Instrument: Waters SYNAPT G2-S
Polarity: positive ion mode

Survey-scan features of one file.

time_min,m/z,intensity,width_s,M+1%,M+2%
10.15,149.023,7.5e2,7,-,-
10.15,163.039,6.5e2,2,-,-
10.15,217.104,3.5e2,7,-,-
10.20,171.150,3.3e2,4,-,-
10.21,279.094,3.2e2,1,-,-
10.22,101.009,3.4e2,1,-,-
10.25,279.091,3.7e2,1,-,-
10.27,149.023,7.0e2,4,-,-
10.29,279.092,3.9e2,3,-,-
10.31,171.150,3.8e2,4,-,-
10.34,198.942,4.2e2,1,-,-
10.34,214.917,3.5e2,1,-,-
10.35,235.169,5.4e2,2,-,-
10.36,217.104,4.0e2,1,-,-
10.41,279.091,3.8e2,3,-,-
10.42,198.941,3.6e2,2,-,-
10.44,171.148,3.5e2,4,-,-
10.44,163.037,3.2e2,3,-,-
10.45,235.168,3.8e2,1,-,-
10.48,171.150,4.2e2,5,-,-
10.50,101.009,3.2e2,1,-,-
10.51,214.917,3.4e2,2,-,-
10.56,214.918,3.2e2,1,-,-
10.56,101.008,3.2e2,1,-,-
10.63,235.168,4.9e2,2,-,-
10.63,171.148,3.5e2,4,-,-
10.66,198.940,4.3e2,1,-,-
10.68,279.092,3.1e2,3,-,-
10.70,121.040,3.6e2,1,-,-
10.75,194.116,3.5e2,2,-,-
10.76,217.104,3.6e2,2,-,-
10.77,171.149,4.5e2,4,-,-
10.78,149.024,6.9e2,3,-,-
10.81,279.093,3.8e2,4,-,-
10.81,194.119,3.4e2,2,-,-
10.82,198.940,3.7e2,3,-,-
10.85,163.039,6.1e2,4,-,-
10.85,235.167,3.5e2,6,-,-
10.86,198.937,3.2e2,1,-,-
10.88,171.149,3.7e2,4,-,-
